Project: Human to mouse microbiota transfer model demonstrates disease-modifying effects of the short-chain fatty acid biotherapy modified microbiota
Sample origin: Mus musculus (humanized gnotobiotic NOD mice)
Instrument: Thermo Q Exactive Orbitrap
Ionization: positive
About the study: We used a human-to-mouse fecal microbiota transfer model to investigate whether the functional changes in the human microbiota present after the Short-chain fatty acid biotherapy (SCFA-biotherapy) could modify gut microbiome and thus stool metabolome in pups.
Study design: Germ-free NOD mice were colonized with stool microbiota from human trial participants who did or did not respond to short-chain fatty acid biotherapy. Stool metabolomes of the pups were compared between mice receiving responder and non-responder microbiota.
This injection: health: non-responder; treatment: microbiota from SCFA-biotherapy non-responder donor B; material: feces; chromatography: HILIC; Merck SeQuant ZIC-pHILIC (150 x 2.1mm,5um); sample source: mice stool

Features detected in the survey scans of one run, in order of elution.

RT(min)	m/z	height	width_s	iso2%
14.72	396.1876	1.3e6	18	-
14.72	230.1028	1.3e6	10	-
14.74	373.1605	2.7e6	14	-
14.74	266.0948	2.3e6	19	-
14.74	529.2623	1.4e6	18	-
14.74	194.1030	1.1e6	18	-
14.75	257.1134	2.5e6	15	-
14.75	385.1732	1.3e6	20	-
14.77	319.1503	1.4e6	20	-
14.77	412.1823	1.2e6	26	-
14.77	148.0389	1.0e6	24	-
14.79	267.0984	4.8e6	22	-
14.79	94.0622	3.6e6	9	-
14.79	298.1767	3.1e6	42	-
14.79	324.1298	2.8e6	150	-
14.79	340.1870	1.4e6	9	-
14.79	302.0990	1.1e6	23	-
14.79	314.1360	1.0e6	17	-
14.79	380.1815	1.0e6	25	-
14.79	401.1917	9.9e5	14	-
14.80	148.0727	2.3e6	8	-
14.82	331.1263	3.8e6	19	-
14.82	272.0884	2.5e6	27	-
14.82	120.0446	1.2e6	16	-
14.83	170.0428	2.8e6	16	-
14.83	148.0445	2.1e6	6	-
14.83	227.0345	1.3e6	17	-
14.83	266.0855	1.2e6	8	-
14.83	340.1605	1.1e6	40	-
14.83	446.1919	1.1e6	13	-
14.85	410.1662	4.7e6	38	-
14.85	247.0930	3.5e6	17	-
14.85	256.0819	3.0e6	42	-
14.85	254.1504	1.9e6	13	-
14.85	292.0858	1.4e6	16	-
14.85	488.1981	1.1e6	28	-
14.85	303.0685	1.0e6	23	-
14.85	421.1842	9.8e5	17	-
14.85	146.1009	9.8e5	15	-
14.86	259.1406	3.5e6	16	-
14.86	315.1546	3.2e6	44	-
14.86	361.1728	1.7e6	21	-
14.86	358.1692	1.7e6	27	-
14.86	282.1568	1.4e6	17	-
14.86	192.0248	1.1e6	17	-
14.86	364.1223	1.0e6	16	-
14.86	336.1561	1.0e6	11	-
14.86	161.0923	9.8e5	14	-
14.88	367.2231	2.3e6	11	-
14.88	414.1395	1.4e6	16	-
14.88	204.1237	1.1e6	27	-
14.88	419.2035	1.1e6	25	-
14.89	154.0746	3.9e6	16	-
14.89	287.1363	2.1e6	16	-
14.89	225.1158	2.0e6	16	-
14.89	400.2097	1.8e6	24	-
14.89	398.1656	1.6e6	19	-
14.91	337.1610	3.3e6	20	-
14.91	418.2015	2.3e6	20	-
14.91	112.0508	1.5e6	16	-
14.92	230.0958	3.4e6	14	-
14.92	365.2046	3.2e6	22	-
14.92	308.0647	3.1e6	15	-
14.92	256.1184	2.6e6	25	-
14.92	148.0733	2.4e6	8	-
14.92	201.0875	1.6e6	16	-
14.92	448.2044	1.4e6	19	-
14.92	149.0582	1.2e6	21	-
14.92	132.1022	1.1e6	14	-
14.92	298.1017	1.0e6	12	-
14.94	226.0828	3.0e6	22	-
14.94	282.1077	2.8e6	26	-
14.94	453.2090	2.8e6	47	-
14.94	373.1731	2.5e6	21	-
14.94	447.1730	2.4e6	24	-
14.94	288.0758	2.4e6	77	-
14.94	316.1872	2.3e6	13	-
14.94	307.1221	2.0e6	15	-
14.94	271.1046	1.7e6	23	-
14.95	131.0535	4.6e6	22	-
14.95	198.0379	1.5e6	22	-
14.95	349.2128	1.4e6	14	-
14.95	326.1713	1.1e6	22	-
14.95	506.2098	1.0e6	23	-
14.97	259.0929	1.7e6	30	-
14.97	132.0658	1.5e6	23	-
14.97	415.1704	1.0e6	19	-
14.98	160.1084	1.6e6	14	-
15.00	432.2462	2.5e6	25	-
15.00	466.2312	2.2e6	15	-
15.00	157.0976	1.1e6	13	-
15.00	343.1626	1.1e6	18	-
15.01	404.1553	4.5e6	15	-
15.01	393.1874	4.0e6	16	-
15.01	434.2142	2.2e6	23	-
15.01	169.0588	2.1e6	12	-
15.01	274.0920	1.9e6	18	-
15.01	369.2139	1.3e6	15	-
15.01	421.1916	1.1e6	16	-
15.01	333.1791	1.1e6	12	-
